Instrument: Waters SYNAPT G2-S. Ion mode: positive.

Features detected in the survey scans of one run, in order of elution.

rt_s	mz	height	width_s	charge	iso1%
18	363.3093	4.3e2	24	-	-
23	453.2112	1.6e3	37	-	-
23	193.1455	5.1e2	29	-	-
23	775.6216	4.7e2	49	-	-
27	836.2465	1.3e3	20	-	-
27	517.3466	5.8e2	25	-	-
27	575.4935	4.2e2	20	-	-
32	813.6449	5.7e2	41	-	-
32	376.9316	5.6e2	37	-	-
32	252.2042	4.1e2	29	-	-
35	429.2425	1.4e3	29	-	-
35	322.2115	7.9e2	49	-	-
35	819.6686	6.1e2	46	-	-
35	261.1956	4.8e2	49	-	-
35	158.1540	4.6e2	41	-	-
35	349.3281	4.4e2	20	-	-
39	846.7028	7.6e2	46	-	-
39	509.3518	6.3e2	44	-	-
39	374.3371	6.3e2	29	-	-
39	322.1329	5.3e2	49	-	-
39	326.9656	4.8e2	34	-	-
44	787.5953	9.5e2	58	-	-
44	497.5957	5.9e2	32	-	-
44	153.1374	5.2e2	29	-	-
44	207.1862	4.7e2	41	-	-
44	271.1495	4.5e2	32	-	-
44	458.2720	4.4e2	32	-	-
47	294.2098	9.3e2	37	-	-
47	246.1253	6.7e2	20	-	-
47	242.2830	6.0e2	37	-	-
47	468.5803	4.7e2	49	-	-
47	839.6137	4.6e2	37	-	-
47	734.5318	4.3e2	53	-	-
47	278.9535	4.1e2	34	-	-
52	614.1768	1.4e3	54	-	-
52	723.5152	1.3e3	41	-	-
52	459.4790	9.1e2	41	-	-
52	184.1804	7.3e2	29	-	-
52	454.2127	5.5e2	41	-	-
52	318.2800	4.0e2	25	-	-
52	264.1965	3.9e2	22	-	-
56	844.6839	1.2e3	41	-	-
56	112.1129	7.1e2	46	-	-
56	505.1086	6.6e2	46	-	-
56	495.6010	5.7e2	41	-	-
56	465.3510	5.4e2	24	-	-
56	762.5691	5.2e2	24	-	-
56	705.4916	4.6e2	29	-	-
60	827.6493	9.3e2	20	-	-
60	707.1173	9.2e2	24	-	-
60	750.5491	6.6e2	29	-	-
60	783.1450	6.4e2	53	-	-
60	837.6001	6.2e2	20	-	-
60	731.5267	5.6e2	49	-	-
60	410.2831	5.3e2	36	-	-
60	632.1134	5.2e2	53	-	-
60	314.7989	4.3e2	46	-	-
60	334.6921	4.1e2	32	-	-
64	402.3547	1.3e3	58	-	-
64	459.4725	1.3e3	29	-	-
64	705.1169	1.1e3	20	-	-
64	219.1877	1.0e3	54	-	-
64	710.2072	8.2e2	58	-	-
64	813.6269	7.5e2	17	-	-
64	357.0632	7.1e2	32	-	-
64	789.6389	5.9e2	20	-	-
64	215.8433	5.6e2	41	-	-
64	372.6580	5.4e2	46	-	-
68	804.6472	4.7e2	34	-	-
81	175.1480	7.3e3	26	-	-
81	267.2102	6.1e3	30	-	-
81	133.1014	4.9e3	30	-	-
94	340.2097	5.6e3	18	-	-
97	302.2681	3.7e3	21	-	-
115	269.2260	4.3e3	21	-	-
115	649.4121	3.3e3	21	-	-
120	594.2829	7.4e3	17	-	-
120	688.3423	6.3e3	21	-	-
124	644.3743	4.9e3	35	-	-
124	153.1025	3.2e3	59	-	-
124	122.0239	2.5e3	25	-	-
127	295.1936	1.6e3	30	-	-
132	473.3061	3.3e3	35	-	-
132	350.1859	2.8e3	25	-	-
132	664.4551	2.7e3	60	-	-
132	848.5530	2.7e3	72	-	-
132	106.0292	2.0e3	67	-	-
132	434.3107	1.6e3	21	-	-
132	154.0504	1.6e3	17	-	-
136	136.0395	8.2e3	30	-	-
136	328.2039	5.1e3	35	-	-
136	514.5329	3.3e3	296	-	-
136	265.1642	3.2e3	51	-	-
136	358.2612	2.6e3	37	-	-
136	375.2324	2.6e3	30	-	-
136	414.2146	2.1e3	26	-	-
136	387.2491	1.7e3	33	-	-
136	503.1056	1.4e3	43	-	-
141	547.3307	8.4e3	26	-	-
141	195.1226	4.5e3	33	-	-
141	657.3629	3.8e3	26	-	-
141	485.3551	2.1e3	26	-	-
141	430.2418	2.1e3	75	-	-
141	336.2816	2.0e3	21	-	-
141	491.2960	1.8e3	30	-	-
141	112.8961	1.8e3	72	-	-
141	316.3201	1.7e3	22	-	-
141	237.1338	1.4e3	30	-	-
145	653.4095	7.2e3	21	-	-
145	232.0826	4.6e3	42	-	-
145	419.2605	4.2e3	51	-	-
145	586.4506	3.7e3	37	-	-
145	630.4752	2.8e3	33	-	-
145	635.3816	2.6e3	21	-	-
145	674.5025	2.6e3	42	-	-
145	706.5205	2.6e3	21	-	-
145	737.4560	2.4e3	33	-	-
145	316.2112	2.4e3	26	-	-
145	740.5183	2.2e3	59	-	-
145	816.4931	2.1e3	52	-	-
145	512.3854	2.1e3	22	-	-
145	535.3227	2.0e3	30	-	-
145	447.2697	2.0e3	26	-	-
145	762.5035	1.3e3	21	-	-
150	828.5071	7.5e3	21	-	-
150	650.1661	4.0e3	85	-	-
150	708.1242	3.6e3	47	-	-
150	303.1084	3.3e3	51	-	-
150	662.4925	3.2e3	30	-	-
150	431.2389	3.2e3	68	-	-
150	709.4657	2.8e3	59	-	-
150	387.2134	2.3e3	59	-	-
150	751.1167	2.2e3	84	-	-
150	710.1219	2.0e3	42	-	-
150	500.3778	2.0e3	46	-	-
150	794.5655	2.0e3	30	-	-
150	475.2653	1.9e3	21	-	-
150	684.4205	1.8e3	30	-	-
150	753.4909	1.8e3	47	-	-
150	446.3970	1.7e3	21	-	-
150	657.4864	1.6e3	25	-	-
150	515.5357	1.5e3	271	-	-
150	623.3738	1.4e3	16	-	-
153	284.1137	3.2e3	38	-	-
153	389.1849	3.1e3	26	-	-
153	613.1801	3.0e3	141	-	-
153	705.1299	2.8e3	47	1	64
153	181.1078	2.4e3	35	-	-
153	359.1746	2.0e3	47	-	-
153	677.1844	1.9e3	114	-	-
153	319.1934	1.9e3	47	-	-
153	321.2093	1.8e3	38	-	-
153	271.9387	1.8e3	16	-	-
153	381.1599	1.4e3	38	-	-
153	324.3256	1.4e3	89	-	-
153	489.3141	1.3e3	30	-	-
157	405.1585	4.0e3	47	-	-
157	122.0715	3.7e3	33	-	-
157	837.5944	2.8e3	38	-	-
157	791.5506	2.6e3	30	-	-
157	472.3404	2.6e3	33	-	-
157	688.1967	2.0e3	250	-	-
157	439.1919	1.7e3	25	-	-
157	322.2116	1.6e3	47	-	-
162	139.0979	6.3e3	33	-	-
162	533.3392	4.3e3	30	-	-
162	799.5498	2.6e3	56	-	-
162	769.5450	2.4e3	51	2	119
162	537.1641	2.3e3	148	-	-
162	354.1724	1.6e3	21	-	-
166	465.2806	5.2e3	30	-	-
166	574.3498	4.3e3	26	-	-
166	413.2650	3.3e3	51	-	-
166	502.2576	3.3e3	47	-	-
166	518.2309	2.9e3	46	-	-
166	768.5493	2.5e3	51	-	-
166	780.1484	2.2e3	43	-	-
166	580.3040	2.2e3	30	-	-
166	826.5315	2.1e3	51	-	-
166	282.1194	2.0e3	25	-	-
166	632.4027	2.0e3	26	-	-
166	634.1918	2.0e3	140	-	-
166	803.5338	1.9e3	25	-	-
166	470.3219	1.6e3	72	-	-
166	199.1473	1.6e3	22	-	-
166	293.2258	1.6e3	17	-	-
171	465.2656	6.0e3	35	-	-
171	209.1321	5.3e3	33	-	-
171	429.2385	5.0e3	35	-	-
171	465.2850	3.8e3	42	-	-
171	227.1427	3.6e3	42	-	-
171	648.3861	2.6e3	26	-	-
171	755.5345	2.5e3	47	-	-
171	770.5052	2.2e3	73	-	-
171	785.4489	2.1e3	17	-	-
171	762.5856	1.7e3	26	-	-
171	211.1470	1.6e3	21	-	-
171	213.1635	1.1e3	22	-	-
174	398.3254	5.8e3	21	-	-
174	823.5363	4.8e3	54	-	-
